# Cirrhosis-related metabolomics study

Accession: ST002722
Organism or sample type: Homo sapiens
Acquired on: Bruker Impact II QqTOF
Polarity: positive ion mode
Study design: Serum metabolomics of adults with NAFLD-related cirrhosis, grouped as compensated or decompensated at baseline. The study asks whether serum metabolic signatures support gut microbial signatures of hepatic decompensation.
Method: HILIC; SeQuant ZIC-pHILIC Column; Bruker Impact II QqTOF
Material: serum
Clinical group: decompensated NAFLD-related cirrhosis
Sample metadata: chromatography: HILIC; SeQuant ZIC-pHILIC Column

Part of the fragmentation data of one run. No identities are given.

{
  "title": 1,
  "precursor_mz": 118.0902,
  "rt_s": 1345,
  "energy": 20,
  "peaks": [[118.087, 1000]]
}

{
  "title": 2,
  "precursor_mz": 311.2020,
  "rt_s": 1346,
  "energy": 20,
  "peaks": [[311.196, 1000]]
}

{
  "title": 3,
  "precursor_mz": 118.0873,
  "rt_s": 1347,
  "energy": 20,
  "peaks": [[118.087, 1000]]
}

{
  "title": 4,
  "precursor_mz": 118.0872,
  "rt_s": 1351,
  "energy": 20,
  "peaks": [[118.087, 1000]]
}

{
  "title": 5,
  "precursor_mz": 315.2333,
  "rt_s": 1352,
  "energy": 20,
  "peaks": [[315.229, 1000]]
}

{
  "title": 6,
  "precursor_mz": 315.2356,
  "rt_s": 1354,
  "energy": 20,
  "peaks": [[315.231, 1000]]
}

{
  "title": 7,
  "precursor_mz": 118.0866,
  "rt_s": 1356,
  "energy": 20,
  "peaks": [[118.087, 1000]]
}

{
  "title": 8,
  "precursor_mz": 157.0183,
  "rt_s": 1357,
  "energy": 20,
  "peaks": [[98.976, 1000]]
}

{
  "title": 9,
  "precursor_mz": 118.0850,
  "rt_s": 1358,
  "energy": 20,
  "peaks": [[118.087, 1000]]
}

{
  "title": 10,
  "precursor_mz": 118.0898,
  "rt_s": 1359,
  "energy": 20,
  "peaks": [[118.087, 1000]]
}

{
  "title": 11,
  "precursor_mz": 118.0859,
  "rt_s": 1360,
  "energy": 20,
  "peaks": [[118.087, 1000]]
}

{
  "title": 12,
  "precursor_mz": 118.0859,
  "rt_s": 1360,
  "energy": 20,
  "peaks": [[118.086, 1000]]
}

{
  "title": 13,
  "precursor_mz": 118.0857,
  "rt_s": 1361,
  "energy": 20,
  "peaks": [[118.087, 1000]]
}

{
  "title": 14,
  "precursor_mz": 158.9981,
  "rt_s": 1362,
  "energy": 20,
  "peaks": [[98.975, 1000]]
}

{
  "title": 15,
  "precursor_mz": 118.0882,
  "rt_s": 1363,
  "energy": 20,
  "peaks": [[118.087, 1000]]
}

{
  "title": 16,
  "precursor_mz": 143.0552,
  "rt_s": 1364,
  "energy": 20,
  "peaks": [[83.022, 1000]]
}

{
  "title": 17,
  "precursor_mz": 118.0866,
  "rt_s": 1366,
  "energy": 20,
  "peaks": [[118.086, 1000], [72.080, 361]]
}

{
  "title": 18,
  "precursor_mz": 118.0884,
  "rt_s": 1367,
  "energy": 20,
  "peaks": [[118.087, 1000]]
}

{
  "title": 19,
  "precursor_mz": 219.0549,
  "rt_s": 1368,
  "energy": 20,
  "peaks": [[116.987, 264], [98.976, 1000]]
}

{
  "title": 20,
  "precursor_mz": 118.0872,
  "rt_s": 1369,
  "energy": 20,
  "peaks": [[118.087, 1000]]
}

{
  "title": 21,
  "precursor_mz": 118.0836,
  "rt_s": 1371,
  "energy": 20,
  "peaks": [[118.087, 1000]]
}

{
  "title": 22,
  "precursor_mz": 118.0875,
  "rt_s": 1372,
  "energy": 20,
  "peaks": [[118.087, 1000]]
}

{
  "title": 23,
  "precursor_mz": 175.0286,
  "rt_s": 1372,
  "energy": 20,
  "peaks": [[118.087, 1000]]
}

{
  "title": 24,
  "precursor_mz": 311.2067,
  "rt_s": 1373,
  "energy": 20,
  "peaks": [[311.199, 1000]]
}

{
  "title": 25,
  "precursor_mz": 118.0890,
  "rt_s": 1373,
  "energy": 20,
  "peaks": [[118.087, 1000]]
}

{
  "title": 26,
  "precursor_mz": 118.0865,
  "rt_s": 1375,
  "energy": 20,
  "peaks": [[118.087, 1000]]
}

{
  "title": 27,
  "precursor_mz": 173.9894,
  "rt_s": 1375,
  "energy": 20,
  "peaks": [[98.974, 1000]]
}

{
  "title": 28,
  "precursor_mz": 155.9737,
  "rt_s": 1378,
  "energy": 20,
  "peaks": [[98.975, 1000]]
}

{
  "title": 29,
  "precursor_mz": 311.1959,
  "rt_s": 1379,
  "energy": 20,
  "peaks": [[311.200, 1000]]
}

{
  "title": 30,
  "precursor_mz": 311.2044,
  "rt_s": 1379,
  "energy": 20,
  "peaks": [[311.199, 1000]]
}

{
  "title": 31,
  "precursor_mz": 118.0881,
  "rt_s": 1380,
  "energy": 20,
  "peaks": [[118.086, 1000]]
}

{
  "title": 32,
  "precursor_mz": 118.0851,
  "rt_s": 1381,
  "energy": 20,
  "peaks": [[118.087, 1000]]
}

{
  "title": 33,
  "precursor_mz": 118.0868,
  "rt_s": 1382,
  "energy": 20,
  "peaks": [[118.088, 1000]]
}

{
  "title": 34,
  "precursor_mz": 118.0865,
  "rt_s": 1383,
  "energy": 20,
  "peaks": [[118.088, 1000]]
}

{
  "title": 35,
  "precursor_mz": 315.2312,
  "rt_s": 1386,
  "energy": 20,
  "peaks": [[315.233, 1000]]
}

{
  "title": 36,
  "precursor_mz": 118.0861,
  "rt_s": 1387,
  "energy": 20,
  "peaks": [[118.087, 1000]]
}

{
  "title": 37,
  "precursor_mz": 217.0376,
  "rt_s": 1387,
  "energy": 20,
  "peaks": [[116.986, 392], [98.975, 1000]]
}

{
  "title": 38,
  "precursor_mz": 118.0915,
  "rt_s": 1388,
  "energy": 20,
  "peaks": [[118.087, 1000]]
}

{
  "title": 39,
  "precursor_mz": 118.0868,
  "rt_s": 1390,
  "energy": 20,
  "peaks": [[118.087, 1000]]
}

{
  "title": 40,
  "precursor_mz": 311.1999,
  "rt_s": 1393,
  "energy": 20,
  "peaks": [[311.203, 1000]]
}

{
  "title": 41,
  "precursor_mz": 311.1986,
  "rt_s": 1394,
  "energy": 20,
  "peaks": [[311.202, 1000]]
}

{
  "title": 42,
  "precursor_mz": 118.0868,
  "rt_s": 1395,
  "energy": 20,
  "peaks": [[118.086, 1000]]
}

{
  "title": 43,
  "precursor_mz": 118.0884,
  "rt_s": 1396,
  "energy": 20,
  "peaks": [[118.088, 1000]]
}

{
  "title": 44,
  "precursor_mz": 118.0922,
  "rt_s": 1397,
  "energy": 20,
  "peaks": [[118.087, 1000]]
}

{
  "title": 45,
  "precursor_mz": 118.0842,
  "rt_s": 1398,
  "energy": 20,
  "peaks": [[118.087, 1000]]
}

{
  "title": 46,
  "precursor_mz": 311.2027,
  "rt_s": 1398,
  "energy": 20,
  "peaks": [[311.201, 1000]]
}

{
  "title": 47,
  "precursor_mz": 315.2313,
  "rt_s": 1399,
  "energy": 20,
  "peaks": [[315.233, 1000]]
}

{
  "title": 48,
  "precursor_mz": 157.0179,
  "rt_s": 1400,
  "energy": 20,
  "peaks": [[98.975, 1000]]
}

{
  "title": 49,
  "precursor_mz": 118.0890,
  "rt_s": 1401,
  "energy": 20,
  "peaks": [[118.087, 1000]]
}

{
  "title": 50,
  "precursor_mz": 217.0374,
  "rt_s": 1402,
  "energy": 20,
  "peaks": [[116.988, 209], [98.975, 1000]]
}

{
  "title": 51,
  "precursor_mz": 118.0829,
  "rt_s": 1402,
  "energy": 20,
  "peaks": [[118.087, 1000]]
}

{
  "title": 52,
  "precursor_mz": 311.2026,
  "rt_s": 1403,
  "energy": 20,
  "peaks": [[311.203, 1000]]
}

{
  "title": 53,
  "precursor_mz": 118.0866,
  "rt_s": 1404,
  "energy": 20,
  "peaks": [[118.086, 1000]]
}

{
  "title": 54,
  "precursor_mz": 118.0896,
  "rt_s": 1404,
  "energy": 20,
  "peaks": [[118.087, 1000]]
}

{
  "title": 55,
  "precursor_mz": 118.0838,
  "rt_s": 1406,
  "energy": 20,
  "peaks": [[118.087, 1000]]
}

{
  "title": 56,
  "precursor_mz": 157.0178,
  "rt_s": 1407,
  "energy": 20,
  "peaks": [[98.976, 1000]]
}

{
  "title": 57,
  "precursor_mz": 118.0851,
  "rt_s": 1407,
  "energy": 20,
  "peaks": [[118.087, 1000]]
}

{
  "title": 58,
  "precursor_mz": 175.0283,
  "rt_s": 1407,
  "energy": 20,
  "peaks": [[118.087, 1000], [98.976, 952]]
}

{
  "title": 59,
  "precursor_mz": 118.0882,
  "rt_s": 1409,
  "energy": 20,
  "peaks": [[118.086, 1000]]
}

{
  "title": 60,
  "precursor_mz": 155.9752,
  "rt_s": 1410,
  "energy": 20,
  "peaks": [[98.975, 1000]]
}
